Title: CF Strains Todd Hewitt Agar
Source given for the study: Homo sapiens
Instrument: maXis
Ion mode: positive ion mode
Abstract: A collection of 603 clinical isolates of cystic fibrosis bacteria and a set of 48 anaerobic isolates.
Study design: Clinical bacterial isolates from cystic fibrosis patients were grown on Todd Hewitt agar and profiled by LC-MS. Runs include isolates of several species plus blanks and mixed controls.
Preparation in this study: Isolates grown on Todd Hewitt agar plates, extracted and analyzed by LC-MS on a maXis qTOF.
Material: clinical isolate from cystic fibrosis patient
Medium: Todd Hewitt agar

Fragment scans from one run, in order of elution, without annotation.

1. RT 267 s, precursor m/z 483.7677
86.0946: 152; 120.0809: 294; 127.0587: 169; 140.0706: 356; 169.1347: 540; 181.1346: 214; 185.0895: 219; 186.0977: 161; 188.1445: 191; 197.1274: 319; 197.1555: 144; 205.0952: 163; 213.0885: 174; 215.1393: 452; 227.0995: 148; 229.1612: 229; 257.1290: 142; 263.1385: 999; 273.1634: 249; 294.1828: 156; 296.2006: 410; 297.1972: 154; 310.1357: 171; 343.6933: 144; 358.6534: 161; 360.1917: 945; 361.1961: 257; 365.1315: 142; 365.2596: 199; 374.2082: 264; 381.2120: 326; 382.2109: 178; 382.2373: 146; 395.2630: 868; 396.2675: 272; 409.2050: 521

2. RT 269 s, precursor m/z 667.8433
63.0645: 114; 126.0589: 118; 133.9850: 120; 148.1084: 140; 200.1337: 131; 215.1395: 223; 229.1572: 176; 230.1144: 294; 230.1587: 182; 243.1291: 129; 244.1270: 345; 245.1127: 158; 294.1730: 207; 300.1597: 127; 305.1509: 144; 341.1794: 610; 360.1891: 296; 365.2640: 124; 375.2091: 114; 380.2007: 138; 383.2372: 133; 395.1718: 114; 429.2125: 116; 473.2739: 999; 473.3385: 136; 474.2798: 338; 476.1693: 127; 494.7507: 158; 502.7419: 156; 524.2510: 182; 548.8295: 114; 583.3179: 136; 585.7229: 114; 592.3037: 127; 598.9456: 118; 637.9719: 136

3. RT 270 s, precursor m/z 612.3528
144.1124: 134; 169.1291: 141; 171.1508: 305; 172.1522: 132; 183.1129: 141; 199.1443: 816; 200.1489: 213; 209.0885: 138; 211.1431: 200; 227.1006: 496; 230.1128: 332; 245.1144: 325; 246.0555: 129; 253.1911: 147; 254.2363: 136; 259.1552: 231; 270.1457: 129; 287.1493: 481; 296.1959: 204; 298.2140: 253; 326.1739: 224; 344.1810: 999; 345.1877: 198; 346.1862: 169; 411.7178: 134; 441.2614: 134; 455.2393: 145; 455.2672: 158; 490.0703: 152; 500.1999: 152; 522.7545: 132; 565.3120: 184; 572.7714: 147; 583.3217: 336; 584.4485: 130; 610.2614: 136

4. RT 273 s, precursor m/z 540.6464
120.0842: 80; 126.0567: 97; 150.8501: 83; 155.1194: 140; 167.1226: 118; 183.1131: 90; 193.2485: 78; 195.1140: 142; 197.1234: 107; 200.1395: 945; 203.0985: 82; 212.1029: 89; 213.1237: 155; 228.1344: 369; 229.1534: 208; 246.1524: 76; 263.1371: 422; 264.1395: 240; 267.0117: 76; 295.1833: 75; 296.1974: 262; 297.1984: 93; 308.1982: 125; 309.1919: 106; 311.1644: 108; 360.1905: 999; 361.1972: 331; 368.7125: 77; 391.2324: 89; 395.2628: 95; 396.2643: 112; 399.2092: 102; 426.2710: 87; 476.2366: 101; 516.3071: 78; 537.3044: 139

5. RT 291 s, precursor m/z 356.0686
111.0764: 148; 132.1027: 148; 146.0930: 148; 149.1314: 143; 155.8400: 145; 180.0621: 187; 181.0767: 296; 194.9909: 145; 207.0549: 999; 208.0574: 294; 209.0631: 141; 216.8022: 207; 219.0228: 291; 223.9288: 148; 225.0671: 506; 226.0877: 143; 237.0353: 301; 238.0458: 136; 241.0457: 138; 244.0860: 136; 251.0086: 138; 253.0416: 888; 254.0466: 173; 255.0414: 624; 256.0456: 222; 259.0264: 138; 262.0495: 185; 265.9963: 141; 273.0559: 326; 274.0714: 141; 281.1462: 136; 299.0422: 143; 311.0828: 138; 313.2112: 141; 319.1532: 141; 332.1932: 192

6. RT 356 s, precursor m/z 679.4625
102.0531: 93; 131.0060: 92; 149.0199: 100; 151.0385: 116; 152.9796: 60; 233.1760: 81; 245.1309: 66; 291.1029: 89; 292.2232: 81; 338.9706: 84; 359.0719: 79; 372.8955: 76; 408.9604: 60; 415.0939: 76; 424.8099: 85; 427.8103: 63; 443.1215: 108; 453.1879: 87; 455.1748: 81; 495.0350: 76; 499.3835: 68; 521.9835: 60; 539.9024: 77; 549.0219: 106; 571.9929: 72; 579.3525: 87; 594.4989: 74; 597.1289: 87; 604.8641: 134; 605.8707: 61; 622.8743: 84; 623.8593: 89; 640.1495: 72; 677.3259: 71; 677.4501: 76; 679.4626: 999

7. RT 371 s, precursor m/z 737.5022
134.0148: 90; 148.0431: 86; 162.0145: 86; 166.1832: 74; 169.0206: 81; 211.1431: 116; 239.2276: 63; 247.0731: 89; 248.9107: 65; 299.2992: 89; 309.9821: 63; 323.3070: 71; 324.6703: 83; 325.2185: 84; 335.0611: 95; 344.1643: 78; 353.0129: 72; 359.8398: 68; 385.1081: 74; 437.1912: 999; 437.2644: 63; 438.1902: 207; 438.2460: 69; 444.2508: 84; 466.9073: 89; 473.1178: 89; 486.4286: 71; 542.9538: 74; 558.7469: 74; 571.0551: 74; 613.0292: 101; 633.8560: 78; 647.0772: 81; 709.5266: 66; 734.8966: 89; 737.5015: 688

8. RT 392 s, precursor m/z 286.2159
72.0934: 109; 92.9050: 122; 118.9677: 139; 130.0663: 120; 131.0025: 113; 135.1055: 100; 136.9301: 107; 142.0672: 109; 144.0431: 98; 145.0515: 96; 146.0542: 102; 154.0703: 94; 158.0601: 139; 159.0670: 940; 160.0742: 235; 161.2082: 126; 163.0586: 120; 168.0823: 115; 170.9631: 150; 172.0753: 999; 173.0540: 100; 173.0820: 247; 175.0630: 113; 184.0763: 502; 186.0558: 198; 186.0863: 281; 187.0534: 89; 193.8207: 94; 198.0864: 89; 200.0641: 116; 200.1316: 102; 230.1404: 96; 235.9763: 120; 265.9437: 92; 277.1696: 90; 286.2150: 750

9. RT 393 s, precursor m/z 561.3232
151.0062: 88; 154.1640: 113; 164.9374: 58; 188.9612: 91; 210.0870: 91; 212.0943: 88; 268.9704: 106; 269.0748: 95; 309.1635: 102; 314.1750: 73; 323.0565: 108; 323.1566: 84; 333.2076: 64; 335.1482: 75; 337.1017: 69; 352.9679: 75; 371.2031: 69; 375.1702: 69; 398.2598: 60; 405.8813: 95; 418.1478: 91; 418.6520: 102; 424.3004: 62; 426.4612: 95; 434.1560: 126; 449.4992: 79; 470.2032: 68; 477.1690: 79; 497.1851: 73; 503.2541: 100; 506.3449: 66; 515.3198: 144; 516.3243: 84; 544.1955: 84; 559.3999: 86; 561.3214: 999

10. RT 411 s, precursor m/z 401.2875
83.9207: 80; 114.9583: 107; 119.0850: 98; 123.1233: 168; 164.9810: 101; 176.0642: 101; 177.0706: 74; 181.9446: 68; 197.0279: 154; 202.1165: 84; 229.0352: 103; 239.9601: 148; 253.1187: 111; 253.9385: 60; 267.0831: 64; 282.1466: 107; 282.9386: 88; 287.0968: 59; 296.3250: 101; 297.1708: 94; 302.1952: 80; 312.8308: 92; 326.1622: 72; 327.1071: 131; 352.6658: 84; 352.9571: 119; 353.2223: 113; 358.0998: 47; 367.0519: 47; 371.2074: 80; 381.3218: 84; 401.2856: 999

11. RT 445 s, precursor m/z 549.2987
94.9414: 49; 104.9980: 70; 107.8523: 58; 134.0861: 67; 141.0690: 54; 149.0132: 124; 160.0040: 59; 202.1134: 57; 210.0898: 80; 215.1130: 70; 233.1090: 328; 234.9970: 59; 240.0367: 66; 242.2811: 59; 247.2041: 56; 271.0414: 69; 275.1200: 51; 279.0526: 51; 280.2561: 96; 287.1907: 60; 298.8657: 53; 299.1751: 88; 321.1157: 75; 363.7189: 52; 365.4079: 69; 371.2069: 54; 378.9415: 54; 379.1693: 999; 380.1743: 329; 381.1677: 94; 386.2711: 57; 413.1101: 70; 416.2231: 80; 507.3338: 57; 547.3163: 50; 549.3021: 85

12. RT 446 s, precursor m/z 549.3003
46.9174: 48; 104.9932: 122; 119.0112: 56; 134.9994: 65; 149.0219: 46; 151.0088: 43; 191.0302: 82; 232.9296: 52; 233.1130: 166; 233.1663: 45; 234.1204: 45; 242.2845: 57; 245.1459: 75; 250.1638: 54; 252.1549: 56; 284.2207: 43; 311.2155: 43; 353.1924: 46; 361.1723: 80; 369.6616: 45; 372.9329: 45; 379.1713: 999; 379.2184: 78; 379.2496: 59; 379.7178: 46; 380.1702: 230; 381.1820: 54; 382.6855: 55; 405.2332: 47; 412.8763: 45; 447.2856: 60; 459.2672: 61; 476.2451: 45; 529.2470: 61; 547.3961: 46; 549.3011: 228
